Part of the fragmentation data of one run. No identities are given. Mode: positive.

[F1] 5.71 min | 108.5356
87.0039[100] | 99.0108[44] | 98.0154[43]

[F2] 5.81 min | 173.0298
150.0128[100] | 132.0051[36] | 122.0205[27] | 140.9497[16] | 148.9796[12] | 128.9900[11] | 156.0457[11] | 161.9952[11] | 151.0196[10] | 151.0518[10] | 97.9899[9] | 156.1017[9] | 156.9607[9] | 134.8387[9] | 148.0280[9] | 168.0230[8] | 155.9728[7]

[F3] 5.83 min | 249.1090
249.1112[100] | 231.0523[9] | 245.9600[8] | 201.0105[6] | 170.0477[6] | 202.9739[6] | 230.0616[6] | 178.9893[5] | 233.0372[5] | 213.0568[5] | 227.9580[5] | 235.9492[5] | 186.9425[5] | 166.9523[4] | 182.0471[4] | 206.1048[4] | 225.0396[4] | 226.0497[4]

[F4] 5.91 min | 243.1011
243.1042[100] | 189.0524[37] | 233.0901[22] | 239.0474[20] | 240.9525[16] | 227.9482[13] | 226.2197[13] | 201.0569[12] | 230.9403[11] | 218.1327[10] | 179.9762[9] | 200.9464[9] | 219.0068[9] | 190.0656[9] | 202.9794[9] | 215.0685[9] | 204.0555[8] | 175.0359[7]

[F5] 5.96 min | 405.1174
405.1218[100] | 347.0781[19] | 390.0966[17] | 375.0706[16] | 316.0426[10] | 332.0531[9] | 358.0609[9] | 348.0876[8] | 373.0932[7] | 174.0725[7] | 330.8989[7] | 354.8487[7] | 357.0548[7] | 360.8745[7] | 315.0487[7] | 367.8711[7] | 387.1897[7] | 340.7535[6]

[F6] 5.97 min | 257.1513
257.1504[100] | 234.0445[15] | 252.0560[9] | 251.0626[9] | 189.0550[8] | 229.0508[8] | 253.0588[8] | 135.0118[7] | 234.9361[7] | 216.9299[5] | 199.0765[5] | 228.0381[5] | 247.0554[5] | 190.0186[4] | 239.1439[4] | 177.0551[4] | 253.9521[4] | 179.0714[4]

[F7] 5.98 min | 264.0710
226.0255[100] | 235.0332[81] | 244.0248[72] | 211.0042[56] | 203.0278[47] | 234.0561[47] | 200.0133[40] | 217.2018[37] | 250.0572[37] | 78.9532[35] | 217.0242[35] | 184.0335[32] | 252.0500[30] | 261.0515[30] | 245.0505[29] | 146.0980[28] | 208.0174[28] | 194.0299[26]

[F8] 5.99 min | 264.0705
226.0316[100] | 244.0336[78] | 235.0360[58] | 250.0611[44] | 253.0637[43] | 211.0245[30] | 217.0274[22] | 234.0463[21] | 225.0488[18] | 195.0640[17] | 198.9567[17] | 236.0451[16] | 193.0450[16] | 169.0195[16] | 165.0560[14] | 234.9561[14] | 203.0283[13] | 245.0391[13]

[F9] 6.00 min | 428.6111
417.1028[100] | 426.1072[18] | 387.0544[14] | 389.1235[14] | 374.0957[11] | 359.0749[11] | 418.1151[11] | 402.0656[9] | 419.0936[6] | 408.2776[6] | 395.0678[6] | 243.0608[5] | 414.0913[5] | 378.0494[5] | 396.0573[4] | 368.4190[4] | 315.0162[4] | 373.4371[4]

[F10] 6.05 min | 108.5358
98.5104[100] | 96.0090[9] | 99.9488[9] | 100.2139[5]

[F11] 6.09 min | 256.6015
229.0498[100] | 205.0497[84] | 234.9442[82] | 236.9487[61] | 254.1000[61] | 201.0560[57] | 177.0600[52] | 213.0502[49] | 252.9586[48] | 99.1382[45] | 213.9311[44] | 189.0552[43] | 233.0615[43] | 236.0851[43] | 108.0896[42] | 196.9401[42] | 203.0206[42] | 215.1449[40]

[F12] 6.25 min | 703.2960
703.2985[100] | 700.3592[22] | 658.2600[14] | 699.3580[12] | 497.1862[11] | 657.2561[10] | 701.3519[10] | 685.2798[9] | 498.1850[8] | 499.1942[8] | 556.2037[7] | 538.3078[7] | 469.1573[4] | 483.1669[4] | 472.1822[4] | 659.2538[4] | 660.2667[3] | 516.1892[3]

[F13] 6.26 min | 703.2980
703.2991[100] | 659.2540[6] | 556.2045[6] | 469.1511[6] | 658.2598[5] | 700.3751[5] | 657.2554[4] | 557.1946[4] | 685.2927[4] | 498.1844[4] | 483.1541[4] | 573.2415[3] | 673.9114[3] | 686.2941[3] | 511.1906[3] | 554.9591[2] | 657.1730[2] | 392.8668[2]

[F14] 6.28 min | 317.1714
149.0592[100] | 317.1671[25] | 273.9196[10] | 305.1617[10] | 276.9219[8] | 268.9107[8] | 185.1378[8] | 202.0466[8] | 272.9247[8] | 289.9294[8] | 300.2902[8] | 148.9940[7] | 276.9471[7] | 268.1282[6] | 302.0088[6] | 214.9223[6] | 269.1963[6] | 154.0106[6]

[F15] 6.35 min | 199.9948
199.9975[100] | 176.9824[37] | 158.0021[26] | 175.9797[26] | 194.9973[21] | 193.9875[17] | 187.0356[16] | 185.0490[14] | 161.0214[14] | 189.0459[14] | 167.9871[13] | 176.0390[13] | 185.0348[13] | 141.9699[13] | 135.9484[12] | 117.9521[11] | 176.0065[10] | 153.1308[10]

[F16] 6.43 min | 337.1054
337.1042[100] | 312.9274[10] | 320.0478[6] | 308.9156[6] | 294.0225[5] | 296.9311[4] | 322.8871[4] | 331.8865[4] | 233.8972[4] | 286.0810[4] | 296.8993[4] | 229.0870[4] | 256.8987[4] | 290.8906[4] | 196.9375[4] | 313.9206[4] | 306.0900[3] | 291.2184[3]

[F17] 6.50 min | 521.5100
184.0727[100] | 518.3218[64] | 519.3234[37] | 104.1067[24] | 325.2359[10] | 507.4988[7] | 519.2534[6] | 498.4832[6] | 417.3040[5] | 454.8065[5] | 373.1635[5] | 510.4924[5] | 124.9999[5] | 429.6566[5] | 434.7872[5] | 474.9464[5] | 430.8286[4] | 470.9300[4]

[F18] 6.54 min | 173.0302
150.0148[100] | 132.0039[14] | 163.9578[8] | 130.0584[7] | 170.0415[7] | 173.0328[7] | 156.9562[5] | 150.9810[4]

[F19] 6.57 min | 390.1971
381.1952[100] | 285.0973[81] | 381.6965[33] | 303.1187[22] | 390.2004[19] | 331.0792[16] | 133.1011[14] | 368.8839[14] | 169.9311[12] | 267.0830[11] | 97.0290[10] | 322.9286[9] | 326.9527[9] | 331.2109[9] | 382.2000[9] | 295.9020[9] | 75.0416[8] | 149.0560[8]

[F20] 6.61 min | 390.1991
285.0999[100] | 381.1939[72] | 381.6878[44] | 286.1042[23] | 278.2075[20] | 231.0710[17] | 349.1733[16] | 359.9228[16] | 335.8632[15] | 382.1979[15] | 328.0445[15] | 149.1416[14] | 366.8585[14] | 271.1569[14] | 323.1040[13] | 372.7177[13] | 374.0862[13] | 322.0414[13]

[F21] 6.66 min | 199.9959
199.9981[100] | 176.9872[49] | 176.9713[37] | 176.0160[30] | 194.9876[28] | 150.9509[24] | 181.9868[24] | 117.0527[22] | 185.0428[22] | 176.0384[20] | 135.9401[16] | 102.9693[16] | 106.9924[16] | 167.0410[15] | 177.0186[14] | 128.9524[14] | 179.0209[14] | 183.1387[14]

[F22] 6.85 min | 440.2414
431.2350[100] | 440.2413[94] | 431.7362[91] | 367.1794[47] | 349.1672[32] | 432.2368[29] | 385.1942[28] | 398.2220[25] | 422.2378[16] | 366.8694[15] | 277.1401[15] | 365.1655[14] | 231.0521[13] | 259.2028[12] | 414.8991[12] | 231.0906[11] | 185.0174[10] | 97.0313[10]

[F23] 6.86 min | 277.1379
277.1387[100] | 156.0352[22] | 131.0024[8] | 167.0179[4] | 177.0091[2] | 158.9972[2] | 234.9513[2] | 149.0132[2] | 79.0526[2] | 121.0965[2] | 275.2769[2] | 129.0325[2] | 203.0288[2] | 252.9538[2] | 175.1447[2] | 152.9869[1] | 173.0150[1] | 195.0158[1]

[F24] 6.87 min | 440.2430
431.2365[100] | 431.7384[56] | 440.2386[27] | 367.1761[17] | 351.1868[14] | 269.1212[13] | 432.2432[13] | 333.1776[13] | 259.1975[12] | 279.8926[11] | 403.8731[11] | 386.1991[11] | 385.1895[10] | 293.1315[10] | 297.7050[9] | 245.1013[9] | 368.1875[9] | 91.0491[8]

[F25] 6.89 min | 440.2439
431.2354[100] | 440.2411[38] | 431.7398[37] | 333.1743[18] | 368.1805[14] | 432.7518[12] | 247.0842[11] | 244.0930[10] | 140.0096[10] | 367.1703[10] | 277.2151[9] | 407.9681[9] | 349.1664[9] | 385.1901[9] | 432.6942[9] | 292.8531[9] | 293.1385[8] | 243.0872[8]

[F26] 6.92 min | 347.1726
347.1724[100] | 331.2114[8] | 228.0582[8] | 276.9300[6] | 149.0105[6] | 311.0646[6] | 332.7718[6] | 147.0280[5] | 256.8827[5] | 300.9144[5] | 318.9188[5] | 217.0430[5] | 231.0168[5] | 259.1071[5] | 315.1812[5] | 221.0358[4] | 238.0268[4] | 141.0307[4]

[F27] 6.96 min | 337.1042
337.1047[100] | 291.7096[17] | 267.1645[11] | 311.9128[11] | 309.3134[10] | 317.3588[10] | 222.8966[9] | 335.2231[9] | 316.1348[9] | 203.1705[8] | 262.1170[8] | 269.8914[8] | 332.9197[7] | 308.9400[7] | 330.9170[7] | 177.0496[7] | 187.1426[6] | 310.9074[5]

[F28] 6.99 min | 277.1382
277.1385[100] | 156.0364[16] | 149.0109[9] | 131.0022[5] | 167.0247[4] | 93.0681[2] | 275.2746[2] | 121.0999[2] | 159.0015[2] | 140.9852[2] | 248.9423[2] | 268.1357[2] | 237.0230[2] | 121.0671[2] | 205.1181[2] | 107.0865[2] | 219.0145[2] | 203.0246[2]

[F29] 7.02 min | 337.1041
337.1044[100] | 294.9189[13] | 274.9011[12] | 298.8936[11] | 277.1371[9] | 308.8752[9] | 140.0001[9] | 252.9385[9] | 299.0977[9] | 330.9225[9] | 231.0160[8] | 142.9588[7] | 278.9064[7] | 323.0361[7] | 251.0580[6] | 321.3815[6] | 99.0796[6] | 236.8996[6]

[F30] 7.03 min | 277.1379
277.1374[100] | 156.0352[10] | 234.9536[9] | 149.0114[8] | 196.1093[6] | 130.9974[6] | 248.9389[4] | 109.1019[4] | 229.9955[4] | 253.0013[4] | 275.1602[3] | 252.9576[3] | 240.9363[3] | 100.0187[3] | 198.9378[3] | 211.9807[3] | 191.0249[3] | 239.9785[3]

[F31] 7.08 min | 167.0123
84.9606[100] | 143.9950[88] | 162.0074[50] | 125.9854[45] | 102.9716[17] | 144.0487[13] | 144.9891[13] | 145.0580[11] | 120.9875[11] | 128.0489[11] | 100.9900[10] | 109.0981[10] | 150.0936[8] | 111.0925[8] | 151.0377[7] | 143.9721[7] | 156.8203[5]

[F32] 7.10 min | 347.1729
347.1704[100] | 228.0584[10] | 191.0262[8] | 195.8705[8] | 131.0006[7] | 253.0560[6] | 288.9134[6] | 156.0337[6] | 309.0444[6] | 230.0507[6] | 157.8079[6] | 290.8399[6] | 341.8704[6] | 170.9965[5] | 298.8990[5] | 249.9007[5] | 313.2721[5] | 289.1514[5]

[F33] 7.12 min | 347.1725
347.1723[100] | 156.0355[18] | 331.8820[18] | 184.1003[16] | 149.0099[16] | 199.9295[15] | 299.8922[14] | 259.0700[13] | 243.1696[13] | 260.9067[13] | 329.0784[11] | 212.9258[11] | 80.9462[11] | 177.0416[11] | 302.8820[11] | 329.9003[11] | 203.0291[10] | 228.0557[10]

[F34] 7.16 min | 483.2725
311.2570[100] | 367.6779[20] | 399.0789[18] | 312.2600[18] | 419.8404[17] | 331.1883[17] | 464.8802[17] | 371.3868[16] | 396.8633[16] | 428.7961[16] | 389.8541[16] | 288.9343[15] | 470.1836[15] | 237.0576[14] | 347.1985[14] | 368.8862[14] | 376.9113[14] | 385.8356[14]

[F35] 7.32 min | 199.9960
199.9956[100] | 176.9740[23] | 176.0145[16] | 158.0018[12] | 175.9720[12] | 194.9885[12] | 158.9657[10] | 180.9454[6] | 177.9785[6] | 197.0521[6] | 106.9963[5] | 177.0130[4] | 194.0454[4] | 193.0124[4] | 178.9625[3] | 125.0083[3] | 156.9630[3] | 185.0442[3]

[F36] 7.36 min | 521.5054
184.0732[100] | 507.4945[31] | 339.2866[27] | 508.0044[15] | 265.2459[14] | 136.9313[12] | 185.0761[12] | 424.8745[11] | 358.3023[10] | 447.1776[9] | 357.8660[9] | 446.8553[9] | 509.9799[9] | 201.0856[9] | 341.8874[9] | 503.7053[9] | 507.7803[9] | 452.9352[8]

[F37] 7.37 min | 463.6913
463.6953[100] | 130.0493[24] | 285.1048[23] | 459.2206[20] | 383.1576[18] | 252.0974[12] | 296.1271[11] | 243.0436[11] | 335.2551[11] | 434.1836[10] | 267.0841[10] | 369.1602[9] | 286.1053[9] | 121.0992[9] | 273.1003[9] | 426.1741[8] | 368.8745[8] | 244.8702[8]

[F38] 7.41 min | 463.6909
463.6931[100] | 335.2545[92] | 130.0504[60] | 324.1185[47] | 336.2642[32] | 285.1001[28] | 183.0415[19] | 382.2099[16] | 267.1034[15] | 84.0429[14] | 399.1644[14] | 296.1292[13] | 274.9301[12] | 79.0534[11] | 461.2585[11] | 422.2236[10] | 455.1819[10] | 335.1834[10]

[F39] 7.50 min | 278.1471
278.1467[100] | 167.0219[30] | 230.9471[17] | 175.1497[16] | 244.9301[16] | 210.9703[15] | 252.8833[15] | 253.9303[15] | 219.0159[14] | 250.9397[13] | 275.0769[13] | 268.0422[12] | 248.0181[12] | 271.9767[12] | 180.9485[11] | 188.9744[11] | 211.1416[11] | 213.9194[11]

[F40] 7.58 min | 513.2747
367.1763[100] | 374.1568[65] | 463.2272[60] | 511.2605[55] | 374.6646[52] | 428.9015[51] | 423.0570[46] | 484.7389[43] | 255.0934[38] | 297.0238[38] | 484.4623[38] | 395.8197[37] | 104.0992[36] | 269.9200[36] | 174.0973[35] | 424.3333[35] | 324.8181[34] | 349.1562[34]

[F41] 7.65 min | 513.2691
513.2701[100] | 374.1558[42] | 385.1884[40] | 288.1249[23] | 317.1823[21] | 259.0912[19] | 388.8467[19] | 411.3174[17] | 280.1048[17] | 372.9062[17] | 145.0462[16] | 322.8548[16] | 419.2691[16] | 420.0928[16] | 448.8488[15] | 450.3148[15] | 228.0547[15] | 288.9278[14]

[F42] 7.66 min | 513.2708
513.2716[100] | 374.1581[34] | 367.1743[30] | 385.1908[19] | 349.1731[15] | 335.2610[10] | 458.3799[9] | 453.5012[9] | 247.0821[8] | 293.1351[8] | 430.7418[8] | 461.8063[8] | 445.4866[7] | 147.1145[7] | 468.2395[7] | 228.9211[7] | 239.0823[7] | 341.3618[7]

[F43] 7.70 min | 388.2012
379.1960[100] | 299.1167[56] | 379.6998[45] | 388.2028[15] | 281.1095[14] | 333.1696[10] | 79.0548[8] | 359.0836[6] | 297.0816[6] | 117.0687[6] | 217.0727[6] | 351.1797[6] | 93.0739[6] | 291.8629[6] | 298.8842[6] | 322.8813[6] | 285.1299[5] | 157.0896[5]

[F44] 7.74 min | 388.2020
345.2147[100] | 379.1949[99] | 299.1153[44] | 379.7011[27] | 233.0942[22] | 346.2184[18] | 120.9670[15] | 363.2284[15] | 281.1023[13] | 388.2061[8] | 315.2282[7] | 250.0926[7] | 333.1662[7] | 95.0839[6] | 379.1216[6] | 110.9728[5] | 380.2021[5] | 269.1564[5]

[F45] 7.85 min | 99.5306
88.0245[100] | 97.9914[97] | 97.0305[77]

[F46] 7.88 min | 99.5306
97.0312[100] | 99.5318[97] | 90.5218[44] | 96.0135[37]

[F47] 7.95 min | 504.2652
486.2585[100] | 486.7610[72] | 495.2654[40] | 495.7636[34] | 333.1747[29] | 504.2614[22] | 487.2617[18] | 219.0166[11] | 501.3094[10] | 85.0275[9] | 316.9640[8] | 486.7093[8] | 501.3453[8] | 455.1178[8] | 334.1871[8] | 279.0383[7] | 203.0220[7] | 352.1794[7]

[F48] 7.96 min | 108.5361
87.0042[100] | 96.0093[50] | 107.0190[47] | 105.0151[45]

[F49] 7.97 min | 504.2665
486.2552[100] | 486.7581[55] | 333.1733[31] | 495.2643[31] | 504.2687[30] | 495.7585[22] | 351.1813[13] | 158.9962[10] | 334.1772[9] | 170.9961[9] | 453.2325[8] | 135.1164[7] | 133.0996[7] | 348.1554[7] | 487.2837[7] | 487.2532[6] | 486.1407[6] | 273.1667[6]

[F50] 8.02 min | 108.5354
96.0085[100] | 81.0723[90] | 87.0013[67] | 90.9446[65] | 95.0129[53] | 86.0030[49] | 88.9519[43] | 97.9497[37]

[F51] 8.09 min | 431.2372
422.2311[100] | 349.1654[63] | 367.1785[39] | 422.7389[30] | 413.7303[26] | 431.2370[25] | 298.1083[21] | 273.1037[20] | 373.1976[18] | 373.6965[17] | 413.2269[17] | 331.1531[17] | 351.1826[15] | 285.0984[14] | 368.1852[14] | 423.2344[14] | 105.0731[13] | 294.9699[13]

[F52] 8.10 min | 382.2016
382.1998[100] | 285.1023[80] | 303.1097[26] | 286.1063[25] | 267.0886[16] | 335.1932[9] | 85.0280[9] | 267.1143[8] | 360.8661[8] | 177.0187[8] | 285.1746[8] | 211.1312[7] | 195.0732[7] | 335.2620[7] | 310.3548[7] | 173.0471[6] | 180.0688[6] | 91.0365[6]

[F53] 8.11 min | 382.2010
382.2013[100] | 285.1014[77] | 267.0916[21] | 286.1013[13] | 303.1141[12] | 177.0067[7] | 249.0816[7] | 335.1866[6] | 287.1110[5] | 97.0190[5] | 335.2570[5] | 95.0799[4] | 87.0433[4] | 322.8764[4] | 173.1367[4] | 301.1756[3] | 335.1063[3] | 343.0570[3]

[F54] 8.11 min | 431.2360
422.2288[100] | 431.2353[55] | 349.1669[54] | 422.7371[53] | 284.1285[30] | 373.6953[28] | 367.1830[28] | 273.1059[25] | 285.0985[23] | 351.1886[22] | 413.2218[20] | 373.1980[17] | 333.1711[16] | 287.1108[16] | 368.1809[16] | 243.0711[14] | 255.0718[13] | 414.7277[13]

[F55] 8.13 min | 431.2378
422.2335[100] | 373.1955[43] | 422.7360[41] | 431.2367[37] | 367.1775[32] | 269.1047[29] | 349.1702[26] | 273.1020[22] | 351.1843[19] | 423.2319[18] | 333.1732[17] | 275.1983[13] | 119.0863[12] | 383.1703[12] | 311.0559[12] | 79.0557[12] | 259.2049[12] | 277.2115[12]

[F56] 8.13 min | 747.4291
747.4290[100] | 519.2939[12] | 520.3002[8] | 744.4312[5] | 612.5490[4] | 250.0174[4] | 469.2103[4] | 546.3903[3] | 261.2254[3] | 304.1121[3] | 320.9962[3] | 335.2618[3] | 614.9584[3] | 211.1048[3] | 412.1114[3] | 605.9139[3] | 650.1877[3] | 680.7116[3]

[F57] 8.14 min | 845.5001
845.4948[100] | 535.2919[8] | 523.4069[7] | 524.3977[7] | 211.1326[7] | 382.2062[7] | 333.2444[6] | 429.2087[5] | 168.0902[5] | 747.6269[5] | 808.9976[4] | 245.9250[4] | 843.4725[4] | 514.3599[4] | 536.2870[4] | 644.3286[4] | 335.1897[4] | 626.4318[4]

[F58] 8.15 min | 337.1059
337.1032[100] | 279.9346[19] | 210.1007[15] | 306.9062[15] | 193.1177[12] | 303.1129[12] | 315.8796[12] | 310.0866[12] | 276.9047[11] | 314.3807[11] | 223.0424[10] | 199.0731[10] | 304.1106[10] | 310.9104[10] | 149.0520[9] | 154.0149[9] | 314.9204[9] | 129.0517[9]

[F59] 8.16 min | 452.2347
452.2361[100] | 285.1017[46] | 324.1164[16] | 303.1095[9] | 286.1068[6] | 313.2686[6] | 267.0923[4] | 243.0856[4] | 157.0494[4] | 268.0965[3] | 370.8798[3] | 85.0295[3] | 393.1771[3] | 365.9596[3] | 325.1129[3] | 190.9584[3] | 206.0722[3] | 239.2351[3]

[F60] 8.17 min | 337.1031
337.1030[100] | 335.2677[16] | 251.9052[14] | 321.2896[14] | 265.9067[12] | 277.0716[12] | 306.8925[12] | 308.9083[12] | 319.2737[11] | 94.9685[11] | 278.9115[10] | 289.1352[10] | 216.9791[9] | 270.9723[9] | 312.8900[9] | 321.2181[9] | 231.0271[7] | 317.0140[7]

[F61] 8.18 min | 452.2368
452.2346[100] | 285.1015[28] | 324.1169[28] | 267.0874[11] | 313.2747[6] | 243.0947[5] | 371.2112[4] | 303.1009[4] | 333.1217[3] | 359.8708[3] | 286.1052[3] | 81.0333[3] | 203.0557[2] | 449.2334[2] | 388.8921[2] | 423.0196[2] | 228.0771[2] | 231.0422[2]

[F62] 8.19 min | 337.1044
337.1073[100] | 314.0088[16] | 312.9092[12] | 293.9087[10] | 312.9991[10] | 335.2558[8] | 332.8799[7] | 335.1921[7] | 318.2069[7] | 320.1038[7] | 327.3952[7] | 267.0278[6] | 297.8640[6] | 87.0420[6] | 109.0225[6] | 223.1350[6] | 237.0550[6] | 314.3604[6]

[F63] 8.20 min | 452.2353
452.2343[100] | 285.1029[22] | 243.0919[18] | 303.1078[14] | 388.8949[14] | 267.0799[11] | 349.0630[10] | 418.4720[10] | 348.8737[9] | 249.0822[9] | 412.0247[9] | 316.0549[8] | 442.1976[8] | 362.8337[8] | 285.8737[8] | 324.1134[8] | 181.0662[8] | 280.8216[7]

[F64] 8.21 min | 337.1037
337.1036[100] | 291.1963[20] | 270.9163[14] | 307.8898[13] | 118.9162[13] | 308.9044[12] | 175.0356[11] | 189.0842[11] | 234.9463[10] | 238.9242[9] | 332.9117[9] | 295.9313[8] | 291.8853[7] | 265.2479[7] | 292.1951[6] | 290.8938[5] | 278.8867[5]

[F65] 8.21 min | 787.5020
689.4156[100] | 690.4370[77] | 527.3660[64] | 671.4023[61] | 269.1702[56] | 625.4435[54] | 769.4949[46] | 787.4960[35] | 529.3957[35] | 173.0413[32] | 169.1028[27] | 528.3639[24] | 161.1288[23] | 653.4036[23] | 335.2564[22] | 785.5033[22] | 184.0827[22] | 623.3972[21]

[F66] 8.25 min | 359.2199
359.2155[100] | 357.3136[11] | 263.9242[11] | 271.9259[11] | 357.2059[9] | 305.8499[9] | 322.8851[9] | 237.1483[8] | 269.9138[8] | 320.1119[8] | 282.8968[7] | 345.9559[7] | 267.2137[7] | 149.0082[7] | 261.1885[7] | 121.1031[6] | 213.9731[6] | 229.0899[6]

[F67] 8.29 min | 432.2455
432.2446[100] | 367.1779[37] | 349.1674[30] | 269.1075[16] | 287.1172[16] | 247.0910[16] | 317.1802[15] | 385.1932[14] | 430.2246[11] | 243.0923[10] | 293.1323[9] | 293.0624[9] | 409.2765[8] | 381.1867[8] | 231.0861[8] | 335.1815[7] | 273.1044[7] | 316.1019[7]

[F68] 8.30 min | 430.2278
430.2319[100] | 349.1695[65] | 367.1846[55] | 287.1201[38] | 381.1911[36] | 247.0859[30] | 385.1905[27] | 251.0952[24] | 97.0279[22] | 269.1063[22] | 395.0793[22] | 335.1927[22] | 336.1936[19] | 171.0368[19] | 297.1035[18] | 368.1806[18] | 265.1348[18] | 133.0983[17]

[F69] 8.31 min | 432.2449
432.2428[100] | 385.1874[25] | 367.1781[22] | 247.0846[15] | 349.1681[14] | 293.1336[11] | 317.1792[10] | 335.1953[10] | 430.2331[9] | 269.1081[7] | 287.1143[7] | 381.1982[6] | 239.0657[6] | 331.1613[6] | 97.0272[6] | 335.2614[5] | 360.8762[5] | 244.0630[4]

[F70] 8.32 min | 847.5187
847.5177[100] | 519.2928[10] | 335.2603[9] | 845.5204[6] | 844.5023[5] | 622.2388[4] | 808.0131[4] | 490.3585[4] | 845.5635[3] | 755.3099[3] | 843.0400[3] | 843.2511[3] | 351.2208[3] | 569.2903[3] | 617.9227[3] | 630.6315[3] | 161.1254[3] | 261.2204[3]

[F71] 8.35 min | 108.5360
96.0082[100] | 98.0129[84] | 105.0106[80] | 87.0041[62] | 98.9350[31]

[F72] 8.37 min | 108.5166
105.0118[100] | 98.0118[60] | 98.9749[47] | 104.9633[23]

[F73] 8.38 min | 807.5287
627.4644[100] | 335.2538[69] | 367.2422[43] | 336.2545[39] | 628.4619[32] | 609.4418[32] | 275.1984[29] | 349.2353[24] | 119.0814[19] | 489.3485[17] | 610.4563[17] | 163.1072[16] | 173.1310[15] | 553.4272[15] | 645.4697[15] | 723.1974[15] | 133.1004[14] | 627.3890[14]

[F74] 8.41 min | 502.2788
502.2771[100] | 385.1904[54] | 374.1615[52] | 349.1712[32] | 367.1769[28] | 287.1156[26] | 217.0594[20] | 251.0965[17] | 350.1760[17] | 269.1012[16] | 373.4148[15] | 453.0425[15] | 368.1528[13] | 466.0439[13] | 219.0506[13] | 212.1609[12] | 388.2080[12] | 473.3274[12]

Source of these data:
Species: Citrus sinensis
Mass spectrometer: maXis 4G
Preparation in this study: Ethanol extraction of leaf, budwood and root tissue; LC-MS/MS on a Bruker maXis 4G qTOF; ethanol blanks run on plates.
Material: Leaf
Extract: ethanol
Strain: Hamlin scion
Title: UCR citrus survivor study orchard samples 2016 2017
